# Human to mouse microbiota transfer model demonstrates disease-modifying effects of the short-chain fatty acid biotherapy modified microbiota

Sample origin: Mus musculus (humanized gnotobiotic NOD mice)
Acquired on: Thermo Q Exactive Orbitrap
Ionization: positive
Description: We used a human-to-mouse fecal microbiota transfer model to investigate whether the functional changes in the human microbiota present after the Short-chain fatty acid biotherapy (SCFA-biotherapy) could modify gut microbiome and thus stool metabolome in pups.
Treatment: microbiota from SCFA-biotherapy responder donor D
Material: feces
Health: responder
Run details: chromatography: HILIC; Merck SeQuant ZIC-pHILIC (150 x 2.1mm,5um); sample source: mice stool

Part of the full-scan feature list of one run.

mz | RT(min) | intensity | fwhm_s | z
304.176 | 11.00 | 3.0e6 | 16 | -
265.105 | 11.02 | 5.3e6 | 15 | -
148.061 | 11.02 | 3.5e6 | 14 | -
342.155 | 11.02 | 1.2e6 | 21 | -
165.092 | 11.02 | 1.2e6 | 14 | -
315.133 | 11.03 | 1.2e6 | 8 | -
374.217 | 11.05 | 1.8e6 | 9 | -
86.097 | 11.06 | 5.2e6 | 15 | -
261.109 | 11.06 | 4.9e6 | 15 | -
213.087 | 11.06 | 3.2e6 | 27 | -
178.072 | 11.06 | 2.0e6 | 17 | -
297.181 | 11.06 | 1.8e6 | 16 | -
276.120 | 11.06 | 1.6e6 | 34 | -
231.086 | 11.06 | 1.3e6 | 35 | -
376.194 | 11.06 | 1.3e6 | 19 | -
223.095 | 11.06 | 1.3e6 | 15 | -
225.113 | 11.08 | 3.8e6 | 12 | -
179.107 | 11.08 | 2.7e6 | 11 | -
289.091 | 11.08 | 2.1e6 | 55 | -
236.067 | 11.08 | 1.4e6 | 15 | -
565.156 | 11.08 | 1.4e6 | 34 | -
203.140 | 11.08 | 1.3e6 | 35 | -
344.133 | 11.08 | 1.2e6 | 17 | -
170.093 | 11.08 | 1.1e6 | 17 | -
236.092 | 11.09 | 4.5e6 | 21 | 1
176.129 | 11.09 | 4.0e6 | 23 | -
447.155 | 11.09 | 2.7e6 | 11 | -
100.076 | 11.09 | 2.4e6 | 19 | -
311.160 | 11.09 | 2.2e6 | 24 | -
300.192 | 11.09 | 1.3e6 | 17 | -
359.145 | 11.09 | 1.3e6 | 26 | -
255.146 | 11.09 | 1.2e6 | 25 | -
183.075 | 11.11 | 3.6e6 | 14 | -
210.077 | 11.11 | 3.4e6 | 41 | -
243.098 | 11.11 | 1.8e6 | 39 | -
371.158 | 11.11 | 1.6e6 | 65 | -
283.091 | 11.11 | 1.5e6 | 23 | -
227.053 | 11.11 | 1.1e6 | 18 | -
209.092 | 11.11 | 1.1e6 | 37 | -
387.187 | 11.12 | 1.6e6 | 22 | -
322.176 | 11.12 | 1.1e6 | 15 | -
176.092 | 11.14 | 5.3e6 | 22 | -
315.157 | 11.14 | 3.5e6 | 12 | -
187.072 | 11.14 | 2.9e6 | 22 | -
278.150 | 11.16 | 2.0e6 | 18 | -
270.146 | 11.16 | 1.8e6 | 40 | -
332.149 | 11.16 | 1.2e6 | 33 | -
275.161 | 11.16 | 1.2e6 | 34 | -
238.082 | 11.16 | 1.1e6 | 15 | -
252.087 | 11.17 | 4.8e6 | 16 | 1
225.087 | 11.17 | 2.5e6 | 25 | -
346.092 | 11.17 | 1.6e6 | 14 | -
265.155 | 11.17 | 1.5e6 | 15 | -
299.173 | 11.17 | 1.2e6 | 14 | -
291.106 | 11.17 | 1.2e6 | 56 | -
273.108 | 11.19 | 3.1e6 | 20 | -
266.160 | 11.19 | 1.4e6 | 36 | -
372.181 | 11.19 | 1.3e6 | 13 | -
422.166 | 11.19 | 1.1e6 | 16 | -
428.177 | 11.19 | 1.1e6 | 24 | -
334.092 | 11.20 | 2.2e6 | 16 | -
184.082 | 11.22 | 1.6e6 | 10 | -
495.181 | 11.22 | 1.3e6 | 9 | -
184.035 | 11.22 | 1.1e6 | 4 | -
195.114 | 11.23 | 2.6e6 | 13 | -
472.201 | 11.23 | 2.0e6 | 18 | -
287.163 | 11.23 | 1.6e6 | 14 | -
284.075 | 11.23 | 1.6e6 | 25 | -
220.138 | 11.23 | 1.4e6 | 11 | -
188.103 | 11.25 | 3.7e6 | 17 | -
104.107 | 11.25 | 2.0e6 | 14 | -
172.097 | 11.25 | 1.5e6 | 41 | -
302.208 | 11.25 | 1.2e6 | 18 | -
144.618 | 11.26 | 5.7e6 | 16 | -
288.229 | 11.26 | 4.3e6 | 15 | 1
206.139 | 11.26 | 1.4e6 | 15 | -
494.179 | 11.28 | 5.3e6 | 12 | -
191.103 | 11.28 | 3.8e6 | 32 | -
211.095 | 11.28 | 2.7e6 | 14 | -
280.166 | 11.28 | 2.1e6 | 14 | -
259.079 | 11.28 | 1.5e6 | 69 | -
305.111 | 11.28 | 1.4e6 | 23 | -
239.140 | 11.29 | 4.5e6 | 26 | -
245.161 | 11.29 | 3.6e6 | 18 | -
271.129 | 11.29 | 2.9e6 | 62 | -
415.182 | 11.29 | 1.7e6 | 23 | -
281.162 | 11.29 | 1.5e6 | 5 | -
190.072 | 11.29 | 1.4e6 | 24 | -
375.158 | 11.29 | 1.4e6 | 34 | -
321.076 | 11.29 | 1.1e6 | 15 | -
300.106 | 11.29 | 1.1e6 | 55 | -
333.116 | 11.31 | 5.6e6 | 11 | -
112.051 | 11.31 | 4.7e6 | 15 | -
158.093 | 11.31 | 4.5e6 | 15 | -
256.130 | 11.31 | 3.3e6 | 38 | -
236.128 | 11.31 | 2.3e6 | 13 | -
214.082 | 11.31 | 1.2e6 | 63 | -
468.172 | 11.32 | 2.0e6 | 20 | -
333.156 | 11.32 | 1.9e6 | 13 | -
343.198 | 11.32 | 1.8e6 | 19 | -
